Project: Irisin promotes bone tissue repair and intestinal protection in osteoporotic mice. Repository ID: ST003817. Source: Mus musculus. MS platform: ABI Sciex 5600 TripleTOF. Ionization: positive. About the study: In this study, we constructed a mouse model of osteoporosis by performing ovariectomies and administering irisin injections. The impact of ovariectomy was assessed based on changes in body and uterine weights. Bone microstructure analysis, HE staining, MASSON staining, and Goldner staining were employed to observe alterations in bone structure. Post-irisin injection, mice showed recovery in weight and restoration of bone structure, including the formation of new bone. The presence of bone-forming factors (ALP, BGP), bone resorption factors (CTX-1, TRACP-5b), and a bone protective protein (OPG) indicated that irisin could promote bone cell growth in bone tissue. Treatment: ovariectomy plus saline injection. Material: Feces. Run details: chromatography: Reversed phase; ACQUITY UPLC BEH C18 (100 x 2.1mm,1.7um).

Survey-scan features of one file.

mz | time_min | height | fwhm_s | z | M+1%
428.268 | 5.04 | 1.1e6 | 5 | - | -
504.241 | 5.04 | 1.1e6 | 8 | - | -
253.643 | 5.04 | 1.1e6 | 8 | - | -
893.573 | 5.04 | 1.0e6 | 5 | - | -
90.954 | 5.04 | 1.0e6 | 3 | - | -
255.159 | 5.04 | 9.9e5 | 8 | - | -
447.251 | 5.04 | 8.8e5 | 5 | - | -
834.608 | 5.05 | 3.7e6 | 4 | 1 | 49
244.638 | 5.05 | 2.4e6 | 6 | 2 | 37
708.387 | 5.05 | 1.8e6 | 5 | - | -
413.374 | 5.05 | 1.5e6 | 5 | - | -
439.357 | 5.07 | 2.6e6 | 11 | 1 | 32
181.040 | 5.07 | 8.5e5 | 5 | - | -
170.531 | 5.07 | 7.9e5 | 6 | - | -
322.082 | 5.07 | 6.9e5 | 4 | - | -
118.065 | 5.08 | 7.2e6 | 12 | 1 | 9
319.190 | 5.08 | 4.4e6 | 9 | 1 | 24
119.073 | 5.08 | 3.5e6 | 5 | - | -
182.522 | 5.08 | 2.3e6 | 5 | - | -
169.533 | 5.08 | 2.2e6 | 6 | - | -
141.010 | 5.08 | 1.7e6 | 5 | - | -
202.037 | 5.08 | 1.5e6 | 6 | - | -
202.035 | 5.08 | 1.5e6 | 5 | - | -
160.527 | 5.08 | 1.4e6 | 5 | - | -
180.021 | 5.08 | 1.3e6 | 5 | - | -
201.045 | 5.08 | 1.3e6 | 5 | - | -
168.513 | 5.08 | 1.2e6 | 7 | - | -
320.295 | 5.08 | 9.0e5 | 9 | - | -
395.046 | 5.08 | 9.0e5 | 7 | - | -
421.346 | 5.08 | 8.7e5 | 14 | - | -
709.390 | 5.08 | 8.6e5 | 4 | - | -
226.026 | 5.08 | 7.9e5 | 3 | - | -
113.096 | 5.08 | 7.9e5 | 82 | - | -
183.521 | 5.08 | 7.3e5 | 3 | - | -
459.283 | 5.09 | 3.8e6 | 4 | 1 | 26
192.138 | 5.09 | 2.8e6 | 128 | - | -
419.291 | 5.09 | 2.8e6 | 5 | 1 | 30
484.363 | 5.09 | 2.0e6 | 4 | 1 | 37
455.352 | 5.09 | 1.6e6 | 16 | - | -
473.290 | 5.09 | 1.2e6 | 5 | - | -
859.591 | 5.09 | 1.1e6 | 6 | 1 | 79
177.519 | 5.09 | 1.1e6 | 6 | - | -
77.039 | 5.09 | 9.5e5 | 5 | - | -
403.248 | 5.09 | 7.8e5 | 11 | - | -
451.305 | 5.10 | 3.7e6 | 4 | 1 | 25
433.295 | 5.10 | 3.0e6 | 5 | 1 | 28
381.315 | 5.10 | 1.6e6 | 13 | - | -
347.279 | 5.10 | 1.3e6 | 4 | - | -
362.248 | 5.10 | 1.2e6 | 5 | - | -
204.087 | 5.10 | 7.0e5 | 191 | - | -
263.164 | 5.11 | 7.3e5 | 21 | - | -
268.263 | 5.13 | 6.4e6 | 4 | 1 | 16
298.274 | 5.13 | 5.0e6 | 11 | 1 | 19
251.253 | 5.13 | 1.4e6 | 7 | - | -
280.264 | 5.13 | 1.2e6 | 11 | - | -
437.340 | 5.14 | 8.8e5 | 18 | - | -
471.310 | 5.15 | 4.9e6 | 12 | 1 | 30
95.086 | 5.15 | 3.7e6 | 30 | - | -
486.291 | 5.15 | 2.0e6 | 20 | - | -
501.499 | 5.15 | 7.1e5 | 4 | - | -
299.258 | 5.16 | 6.0e6 | 5 | 1 | 23
313.273 | 5.16 | 3.8e6 | 27 | 1 | 22
317.269 | 5.16 | 3.6e6 | 4 | 1 | 21
263.237 | 5.16 | 1.7e6 | 5 | - | -
141.959 | 5.16 | 1.7e6 | 22 | - | -
633.357 | 5.16 | 1.6e6 | 8 | 1 | 38
163.148 | 5.16 | 1.5e6 | 9 | - | -
385.274 | 5.16 | 1.0e6 | 5 | - | -
358.301 | 5.16 | 1.0e6 | 4 | - | -
540.372 | 5.16 | 9.8e5 | 6 | - | -
400.330 | 5.16 | 9.2e5 | 14 | - | -
608.420 | 5.16 | 9.1e5 | 7 | 2 | 107
175.148 | 5.17 | 6.8e6 | 5 | 1 | 16
135.117 | 5.17 | 6.2e6 | 9 | 1 | 11
91.055 | 5.17 | 5.8e6 | 16 | - | -
785.591 | 5.17 | 5.5e6 | 3 | - | -
105.070 | 5.17 | 5.1e6 | 10 | - | -
119.086 | 5.17 | 4.9e6 | 11 | 1 | 13
189.164 | 5.17 | 4.1e6 | 6 | 1 | 15
243.211 | 5.17 | 4.0e6 | 5 | - | -
133.101 | 5.17 | 3.7e6 | 7 | - | -
107.086 | 5.17 | 3.7e6 | 12 | - | -
195.138 | 5.17 | 3.5e6 | 5 | - | -
247.169 | 5.17 | 3.5e6 | 9 | 1 | 19
147.117 | 5.17 | 3.4e6 | 11 | - | -
207.138 | 5.17 | 3.4e6 | 6 | - | -
203.179 | 5.17 | 3.4e6 | 7 | - | -
121.101 | 5.17 | 3.4e6 | 9 | - | -
181.122 | 5.17 | 3.1e6 | 7 | - | -
321.257 | 5.17 | 3.1e6 | 5 | 1 | 19
289.216 | 5.17 | 3.1e6 | 5 | - | -
215.179 | 5.17 | 2.5e6 | 8 | - | -
417.336 | 5.17 | 2.4e6 | 9 | 1 | 33
93.070 | 5.17 | 2.4e6 | 7 | - | -
229.195 | 5.17 | 2.2e6 | 6 | - | -
169.122 | 5.17 | 2.1e6 | 10 | - | -
233.154 | 5.17 | 2.0e6 | 8 | - | -
398.304 | 5.17 | 1.9e6 | 5 | - | -
377.296 | 5.17 | 1.9e6 | 9 | - | -
201.164 | 5.17 | 1.6e6 | 11 | - | -
89.319 | 5.17 | 1.5e6 | 6 | - | -
151.112 | 5.17 | 1.5e6 | 22 | - | -
167.107 | 5.17 | 1.3e6 | 14 | - | -
291.232 | 5.17 | 1.3e6 | 5 | - | -
447.218 | 5.17 | 1.2e6 | 6 | - | -
244.214 | 5.17 | 1.2e6 | 5 | - | -
507.270 | 5.17 | 1.1e6 | 14 | - | -
301.216 | 5.17 | 9.9e5 | 9 | - | -
394.263 | 5.17 | 9.7e5 | 5 | - | -
783.576 | 5.17 | 9.3e5 | 10 | 1 | 65
399.309 | 5.17 | 8.7e5 | 3 | - | -
273.221 | 5.17 | 8.1e5 | 17 | - | -
309.242 | 5.17 | 7.5e5 | 7 | - | -
217.195 | 5.17 | 7.0e5 | 11 | - | -
367.331 | 5.18 | 4.5e6 | 4 | 1 | 25
370.295 | 5.18 | 4.0e6 | 7 | 1 | 22
149.132 | 5.18 | 3.0e6 | 12 | - | -
595.374 | 5.18 | 2.0e6 | 3 | - | -
99.136 | 5.18 | 1.8e6 | 7 | - | -
79.055 | 5.18 | 1.8e6 | 11 | - | -
261.185 | 5.18 | 1.7e6 | 7 | - | -
329.232 | 5.18 | 1.6e6 | 4 | - | -
616.405 | 5.18 | 1.5e6 | 5 | 2 | 112
257.226 | 5.18 | 1.2e6 | 7 | - | -
203.143 | 5.18 | 1.0e6 | 12 | - | -
488.246 | 5.18 | 9.2e5 | 8 | - | -
406.268 | 5.18 | 9.0e5 | 8 | - | -
412.246 | 5.18 | 7.5e5 | 10 | - | -
485.287 | 5.19 | 6.4e6 | 22 | - | -
467.277 | 5.19 | 6.1e6 | 18 | 1 | 22
449.266 | 5.19 | 2.5e6 | 24 | - | -
286.310 | 5.19 | 2.2e6 | 5 | - | -
413.337 | 5.19 | 1.3e6 | 5 | - | -
381.240 | 5.19 | 1.0e6 | 15 | - | -
75.576 | 5.19 | 9.9e5 | 4 | - | -
208.060 | 5.19 | 9.2e5 | 11 | - | -
501.293 | 5.19 | 7.9e5 | 6 | - | -
481.293 | 5.19 | 7.7e5 | 17 | - | -
330.246 | 5.19 | 7.7e5 | 5 | - | -
393.241 | 5.19 | 7.4e5 | 13 | - | -
318.300 | 5.20 | 6.2e6 | 5 | 1 | 20
182.985 | 5.20 | 5.6e6 | 45 | - | -
432.332 | 5.20 | 2.5e6 | 11 | - | -
433.332 | 5.20 | 1.2e6 | 20 | - | -
387.253 | 5.22 | 5.5e6 | 8 | 1 | 23
425.338 | 5.22 | 2.8e6 | 6 | 1 | 27
125.986 | 5.22 | 2.0e6 | 22 | - | -
479.312 | 5.22 | 1.3e6 | 5 | - | -
145.086 | 5.23 | 7.4e5 | 42 | - | -
504.312 | 5.24 | 3.6e6 | 5 | 1 | 29
167.013 | 5.24 | 3.0e6 | 23 | - | -
390.358 | 5.24 | 1.8e6 | 5 | - | -
407.327 | 5.24 | 1.6e6 | 4 | - | -
470.384 | 5.24 | 9.0e5 | 10 | - | -
450.320 | 5.24 | 8.3e5 | 3 | - | -
269.175 | 5.24 | 6.9e5 | 12 | - | -
464.320 | 5.25 | 4.4e6 | 4 | 1 | 29
446.309 | 5.25 | 2.7e6 | 4 | - | -
428.298 | 5.25 | 1.9e6 | 4 | - | -
177.164 | 5.25 | 1.7e6 | 12 | - | -
527.388 | 5.25 | 7.0e5 | 3 | - | -
348.290 | 5.26 | 1.1e6 | 4 | - | -
383.295 | 5.27 | 8.5e5 | 9 | - | -
357.297 | 5.27 | 7.5e5 | 14 | - | -
464.359 | 5.28 | 2.0e6 | 10 | 1 | 28
327.268 | 5.28 | 1.7e6 | 4 | - | -
413.266 | 5.28 | 1.7e6 | 4 | - | -
172.170 | 5.28 | 8.8e5 | 6 | - | -
374.236 | 5.28 | 7.4e5 | 8 | - | -
471.347 | 5.30 | 4.3e6 | 10 | 1 | 31
344.316 | 5.30 | 2.4e6 | 4 | - | -
453.336 | 5.30 | 2.2e6 | 25 | 1 | 33
526.377 | 5.30 | 1.8e6 | 33 | - | -
409.295 | 5.30 | 1.3e6 | 5 | - | -
191.107 | 5.31 | 1.6e6 | 10 | - | -
395.294 | 5.32 | 5.5e6 | 7 | 1 | 29
289.180 | 5.32 | 5.2e6 | 7 | 1 | 22
151.075 | 5.32 | 2.9e6 | 6 | - | -
307.190 | 5.32 | 2.8e6 | 10 | 1 | 21
306.183 | 5.32 | 1.1e6 | 6 | - | -
305.175 | 5.32 | 7.1e5 | 8 | - | -
501.321 | 5.33 | 7.4e6 | 5 | 1 | 35
256.146 | 5.33 | 3.9e6 | 10 | - | -
401.341 | 5.33 | 1.8e6 | 6 | - | -
483.310 | 5.33 | 1.6e6 | 6 | - | -
264.132 | 5.33 | 1.5e6 | 7 | 2 | 44
383.331 | 5.33 | 1.5e6 | 8 | - | -
272.295 | 5.33 | 1.2e6 | 5 | - | -
375.280 | 5.33 | 1.1e6 | 4 | - | -
177.055 | 5.33 | 7.5e5 | 16 | - | -
443.288 | 5.34 | 7.2e6 | 8 | 1 | 23
396.311 | 5.34 | 2.9e6 | 4 | - | -
466.365 | 5.34 | 1.4e6 | 4 | - | -
466.336 | 5.34 | 1.2e6 | 5 | - | -
244.638 | 5.34 | 7.9e5 | 9 | - | -
503.359 | 5.35 | 2.1e6 | 4 | - | -
457.295 | 5.36 | 3.4e6 | 5 | 1 | 27
337.235 | 5.36 | 2.3e6 | 5 | - | -
328.321 | 5.36 | 1.5e6 | 5 | - | -
360.311 | 5.36 | 9.4e5 | 5 | - | -
451.320 | 5.36 | 8.7e5 | 7 | - | -
374.305 | 5.36 | 7.3e5 | 3 | - | -
279.232 | 5.37 | 3.9e6 | 8 | 1 | 27
487.342 | 5.37 | 3.8e6 | 6 | 1 | 33
469.332 | 5.37 | 2.9e6 | 6 | 1 | 31
353.316 | 5.37 | 1.8e6 | 6 | - | -
321.206 | 5.37 | 1.6e6 | 7 | - | -
392.314 | 5.37 | 1.6e6 | 6 | 1 | 22
356.279 | 5.37 | 1.5e6 | 5 | - | -
235.632 | 5.37 | 1.2e6 | 6 | - | -
356.295 | 5.37 | 8.8e5 | 3 | - | -
781.612 | 5.39 | 1.1e6 | 5 | - | -
252.268 | 5.39 | 8.8e5 | 5 | - | -
352.210 | 5.39 | 7.7e5 | 7 | - | -
404.337 | 5.39 | 7.0e5 | 12 | - | -
228.269 | 5.40 | 5.7e6 | 4 | 1 | 16
675.542 | 5.40 | 2.7e6 | 8 | - | -
720.588 | 5.40 | 2.2e6 | 5 | 1 | 40
243.142 | 5.40 | 1.2e6 | 5 | - | -
484.363 | 5.40 | 8.6e5 | 5 | - | -
431.316 | 5.41 | 4.4e6 | 9 | 1 | 31
330.228 | 5.41 | 4.3e6 | 7 | 1 | 19
286.274 | 5.41 | 3.0e6 | 8 | - | -
329.247 | 5.41 | 1.7e6 | 5 | - | -
347.258 | 5.41 | 1.4e6 | 4 | - | -
498.325 | 5.41 | 1.2e6 | 4 | - | -
588.314 | 5.41 | 1.0e6 | 6 | - | -
311.185 | 5.41 | 1.0e6 | 7 | - | -
546.309 | 5.41 | 9.8e5 | 7 | - | -
317.680 | 5.42 | 1.5e6 | 5 | 2 | 47
449.326 | 5.42 | 1.3e6 | 5 | - | -
416.337 | 5.42 | 1.0e6 | 4 | - | -
193.159 | 5.43 | 2.0e6 | 7 | - | -
419.294 | 5.43 | 1.9e6 | 5 | - | -
275.164 | 5.43 | 1.4e6 | 5 | - | -
179.107 | 5.43 | 1.2e6 | 12 | - | -
205.159 | 5.43 | 1.0e6 | 18 | - | -
450.406 | 5.44 | 4.3e6 | 5 | 1 | 28
425.305 | 5.44 | 3.1e6 | 7 | 1 | 26
387.289 | 5.44 | 2.9e6 | 5 | 1 | 27
351.337 | 5.44 | 1.3e6 | 3 | - | -
207.174 | 5.44 | 1.1e6 | 32 | - | -
369.279 | 5.44 | 1.1e6 | 6 | - | -
191.143 | 5.44 | 7.4e5 | 17 | - | -
380.226 | 5.45 | 1.6e6 | 5 | - | -
446.348 | 5.45 | 1.3e6 | 8 | - | -
286.310 | 5.45 | 8.9e5 | 5 | - | -
464.337 | 5.45 | 7.7e5 | 7 | - | -
99.014 | 5.45 | 6.9e5 | 27 | - | -
239.143 | 5.47 | 1.5e6 | 9 | - | -
316.321 | 5.47 | 9.3e5 | 5 | - | -
449.349 | 5.48 | 3.2e6 | 6 | 1 | 25
357.261 | 5.48 | 1.8e6 | 4 | - | -
676.546 | 5.48 | 1.3e6 | 8 | - | -
236.106 | 5.48 | 9.5e5 | 6 | - | -
261.149 | 5.48 | 9.0e5 | 7 | - | -
475.365 | 5.49 | 7.4e6 | 6 | 1 | 31
773.494 | 5.49 | 1.8e6 | 3 | 1 | 52
414.216 | 5.49 | 1.8e6 | 5 | - | -
228.120 | 5.49 | 1.8e6 | 5 | - | -
441.373 | 5.49 | 1.4e6 | 5 | - | -
488.246 | 5.49 | 9.2e5 | 7 | - | -
242.284 | 5.50 | 4.1e6 | 5 | 1 | 17
277.667 | 5.50 | 2.3e6 | 6 | 2 | 38
257.153 | 5.50 | 2.3e6 | 7 | 2 | 35
416.315 | 5.50 | 2.0e6 | 4 | 1 | 41
357.302 | 5.50 | 1.7e6 | 7 | - | -
207.138 | 5.50 | 1.7e6 | 9 | - | -
215.179 | 5.50 | 1.2e6 | 12 | - | -
223.169 | 5.50 | 1.2e6 | 37 | - | -
319.227 | 5.50 | 1.2e6 | 14 | - | -
321.257 | 5.50 | 1.1e6 | 7 | - | -
248.148 | 5.50 | 6.9e5 | 7 | - | -
475.342 | 5.51 | 5.3e6 | 5 | 1 | 28
397.310 | 5.51 | 2.3e6 | 19 | 1 | 25
303.232 | 5.51 | 1.5e6 | 9 | - | -
321.242 | 5.51 | 1.4e6 | 10 | - | -
256.264 | 5.52 | 3.4e6 | 4 | 1 | 14
245.733 | 5.52 | 1.8e6 | 8 | - | -
479.359 | 5.52 | 1.5e6 | 4 | - | -
429.337 | 5.52 | 1.2e6 | 38 | - | -
487.306 | 5.53 | 2.9e6 | 6 | 1 | 28
416.325 | 5.53 | 1.9e6 | 11 | - | -
677.557 | 5.53 | 1.3e6 | 7 | 1 | 51
365.353 | 5.53 | 1.2e6 | 4 | - | -
379.332 | 5.53 | 9.5e5 | 9 | - | -
515.337 | 5.53 | 8.1e5 | 7 | - | -
405.264 | 5.55 | 4.1e6 | 6 | 1 | 26
284.295 | 5.55 | 2.0e6 | 4 | - | -
692.583 | 5.56 | 1.5e6 | 4 | 1 | 41
716.510 | 5.56 | 8.5e5 | 6 | - | -
411.326 | 5.57 | 1.1e6 | 18 | - | -
265.269 | 5.58 | 5.9e6 | 8 | 2 | 35
408.311 | 5.58 | 5.7e6 | 5 | - | -
256.146 | 5.58 | 4.4e6 | 13 | 2 | 32
798.587 | 5.58 | 4.4e6 | 3 | 1 | 55
803.542 | 5.58 | 4.3e6 | 4 | 1 | 64
337.253 | 5.58 | 4.0e6 | 5 | 1 | 28
647.509 | 5.58 | 3.7e6 | 5 | 1 | 29
265.151 | 5.58 | 3.3e6 | 5 | 2 | 24
781.561 | 5.58 | 3.1e6 | 3 | 1 | 55
410.258 | 5.58 | 2.9e6 | 4 | 2 | 60
605.396 | 5.58 | 2.9e6 | 3 | 2 | 85
145.101 | 5.58 | 2.7e6 | 8 | - | -
429.241 | 5.58 | 2.4e6 | 4 | 1 | 29
669.491 | 5.58 | 2.3e6 | 4 | 1 | 41
529.530 | 5.58 | 2.2e6 | 6 | 1 | 36
436.342 | 5.58 | 1.9e6 | 5 | 1 | 44
598.337 | 5.58 | 1.7e6 | 3 | - | -
486.230 | 5.58 | 1.5e6 | 6 | 1 | 40
327.268 | 5.58 | 1.2e6 | 4 | - | -
247.140 | 5.58 | 1.1e6 | 8 | 2 | 34
246.121 | 5.58 | 7.1e5 | 6 | - | -
276.659 | 5.59 | 2.8e6 | 7 | 2 | 37
255.127 | 5.59 | 2.5e6 | 6 | 2 | 30
264.132 | 5.59 | 1.9e6 | 6 | 2 | 41
418.244 | 5.59 | 9.7e5 | 3 | - | -
442.353 | 5.60 | 1.6e6 | 5 | - | -
299.306 | 5.60 | 8.2e5 | 4 | - | -
437.194 | 5.61 | 6.1e6 | 5 | 1 | 25
119.086 | 5.61 | 5.4e6 | 4 | 1 | 9
460.270 | 5.61 | 3.7e6 | 5 | 1 | 27
453.167 | 5.61 | 2.8e6 | 4 | 1 | 23
514.316 | 5.61 | 2.0e6 | 5 | 1 | 40
333.170 | 5.61 | 8.3e5 | 6 | - | -
135.080 | 5.63 | 2.1e6 | 14 | - | -
323.222 | 5.63 | 1.8e6 | 6 | - | -
165.091 | 5.63 | 1.4e6 | 15 | - | -
281.138 | 5.63 | 1.3e6 | 5 | - | -
406.343 | 5.63 | 7.4e5 | 3 | - | -
225.185 | 5.64 | 1.0e6 | 12 | - | -
356.316 | 5.64 | 8.7e5 | 5 | - | -
351.253 | 5.64 | 8.2e5 | 22 | - | -
426.262 | 5.65 | 7.0e6 | 6 | 1 | 22
354.337 | 5.65 | 5.8e6 | 6 | 1 | 22
208.060 | 5.65 | 1.8e6 | 8 | - | -
162.055 | 5.66 | 1.3e6 | 10 | - | -
459.311 | 5.66 | 1.3e6 | 16 | 1 | 34
255.138 | 5.67 | 2.2e6 | 6 | 2 | 29
325.253 | 5.67 | 1.1e6 | 5 | - | -
99.014 | 5.67 | 7.3e5 | 4 | - | -
409.250 | 5.67 | 7.1e5 | 3 | - | -
602.330 | 5.68 | 3.9e6 | 13 | 1 | 29
439.357 | 5.68 | 3.3e6 | 7 | 1 | 32
314.305 | 5.68 | 2.1e6 | 4 | - | -
411.251 | 5.68 | 2.0e6 | 5 | 1 | 29
457.367 | 5.68 | 1.7e6 | 7 | 1 | 28
234.625 | 5.68 | 1.4e6 | 5 | - | -
353.248 | 5.68 | 1.3e6 | 7 | - | -
243.630 | 5.68 | 9.9e5 | 4 | - | -
183.081 | 5.69 | 3.8e6 | 274 | 1 | 18
110.522 | 5.69 | 1.6e6 | 12 | - | -
242.611 | 5.69 | 7.6e5 | 6 | - | -
490.374 | 5.69 | 7.5e5 | 6 | - | -
342.300 | 5.71 | 9.5e5 | 5 | - | -
175.060 | 5.71 | 6.9e5 | 4 | - | -
227.128 | 5.72 | 2.4e6 | 7 | - | -
505.375 | 5.72 | 1.8e6 | 4 | - | -
451.320 | 5.72 | 7.3e5 | 10 | - | -
111.522 | 5.72 | 7.0e5 | 22 | - | -
409.343 | 5.73 | 6.8e6 | 5 | 1 | 23
485.326 | 5.73 | 2.4e6 | 7 | 1 | 30
333.206 | 5.73 | 1.1e6 | 11 | - | -
296.186 | 5.73 | 7.1e5 | 6 | - | -
149.096 | 5.74 | 3.5e6 | 18 | - | -
99.531 | 5.74 | 2.8e6 | 52 | - | -
142.026 | 5.74 | 2.3e6 | 11 | - | -
445.305 | 5.74 | 7.9e5 | 10 | - | -
316.321 | 5.75 | 1.2e6 | 10 | - | -
433.344 | 5.75 | 1.0e6 | 4 | - | -
466.334 | 5.75 | 9.0e5 | 6 | - | -
386.326 | 5.76 | 3.3e6 | 10 | 1 | 25
385.310 | 5.76 | 1.2e6 | 7 | - | -
99.014 | 5.76 | 8.3e5 | 10 | - | -
110.522 | 5.78 | 1.3e6 | 4 | - | -
130.050 | 5.78 | 6.9e5 | 259 | - | -
405.312 | 5.79 | 8.5e5 | 10 | - | -
111.039 | 5.80 | 5.5e6 | 53 | - | -
374.363 | 5.80 | 5.2e6 | 4 | 1 | 21
89.507 | 5.80 | 4.0e6 | 48 | - | -
97.515 | 5.80 | 9.5e5 | 57 | - | -
81.521 | 5.81 | 4.4e6 | 48 | - | -
102.536 | 5.81 | 1.7e6 | 15 | - | -
452.421 | 5.81 | 1.1e6 | 7 | - | -
94.045 | 5.82 | 1.6e6 | 44 | - | -
111.522 | 5.82 | 7.8e5 | 7 | - | -
235.633 | 5.82 | 7.8e5 | 5 | - | -
184.986 | 5.82 | 7.2e5 | 51 | - | -
572.319 | 5.82 | 7.0e5 | 20 | - | -
407.280 | 5.83 | 3.0e6 | 6 | 1 | 26
390.322 | 5.83 | 1.1e6 | 8 | - | -
459.347 | 5.86 | 6.9e6 | 6 | 1 | 28
423.324 | 5.86 | 2.2e6 | 17 | 1 | 31
177.164 | 5.86 | 1.7e6 | 25 | - | -
102.536 | 5.86 | 1.6e6 | 9 | - | -
110.522 | 5.86 | 1.5e6 | 5 | - | -
109.023 | 5.86 | 1.3e6 | 23 | - | -
487.342 | 5.87 | 3.5e6 | 5 | 1 | 29
97.992 | 5.87 | 1.7e6 | 47 | - | -
251.164 | 5.87 | 1.2e6 | 6 | - | -
